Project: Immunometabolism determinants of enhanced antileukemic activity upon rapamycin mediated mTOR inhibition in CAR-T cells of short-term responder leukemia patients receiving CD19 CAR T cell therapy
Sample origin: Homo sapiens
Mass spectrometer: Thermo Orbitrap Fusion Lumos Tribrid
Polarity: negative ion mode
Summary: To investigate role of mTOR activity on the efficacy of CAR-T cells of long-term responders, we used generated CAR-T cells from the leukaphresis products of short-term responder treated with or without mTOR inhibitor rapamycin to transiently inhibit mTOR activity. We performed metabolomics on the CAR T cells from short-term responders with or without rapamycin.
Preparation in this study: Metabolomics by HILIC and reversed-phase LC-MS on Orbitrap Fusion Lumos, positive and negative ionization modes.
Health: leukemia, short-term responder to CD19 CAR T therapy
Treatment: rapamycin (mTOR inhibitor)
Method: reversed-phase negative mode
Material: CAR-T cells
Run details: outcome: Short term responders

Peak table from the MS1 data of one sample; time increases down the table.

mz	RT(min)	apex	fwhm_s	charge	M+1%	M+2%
507.0270	13.58	5.8e5	61	-	-	-
463.0394	13.58	4.0e5	53	-	-	-
553.0497	13.58	2.6e5	55	-	-	-
439.0203	13.59	6.5e5	52	-	-	-
208.9843	13.59	2.3e5	13	-	-	-
427.0206	13.61	6.3e5	67	-	-	-
340.9849	13.61	6.1e5	23	-	-	-
404.9988	13.61	5.9e5	61	-	-	-
263.1652	13.61	4.4e5	3	-	-	-
263.1288	13.61	2.9e5	3	-	-	-
320.9790	13.61	2.4e5	26	-	-	-
583.0217	13.61	2.2e5	17	-	-	-
378.9831	13.61	2.0e5	5	-	-	-
473.2822	13.61	5.8e5	65	-	-	-
371.0660	13.61	4.7e5	6	-	-	-
368.9793	13.62	3.4e5	33	-	-	-
329.2335	13.62	2.8e5	16	-	-	-
479.0144	13.63	6.6e5	61	-	-	-
360.9919	13.63	6.0e5	49	-	-	-
453.0361	13.63	4.1e5	37	-	-	-
315.2542	13.63	2.4e5	3	-	-	-
145.0507	13.63	1.9e5	4	-	-	-
727.0778	13.64	4.5e5	4	-	-	-
645.1194	13.64	2.7e5	3	-	-	-
477.0548	13.64	2.5e5	25	-	-	-
457.0111	13.65	6.8e5	53	-	-	-
352.9856	13.65	4.4e5	63	-	-	-
465.0366	13.65	3.7e5	70	-	-	-
487.0400	13.65	3.2e5	65	-	-	-
497.0425	13.65	3.1e5	57	-	-	-
581.0052	13.65	3.0e5	43	-	-	-
297.0166	13.65	2.0e5	7	-	-	-
491.0145	13.66	5.9e5	60	-	-	-
488.9986	13.66	5.7e5	59	-	-	-
539.0337	13.66	4.7e5	57	-	-	-
400.9862	13.66	4.6e5	42	-	-	-
282.9811	13.66	4.5e5	6	-	-	-
294.9823	13.66	3.9e5	42	-	-	-
525.0555	13.66	3.4e5	54	-	-	-
507.0646	13.66	2.2e5	4	-	-	-
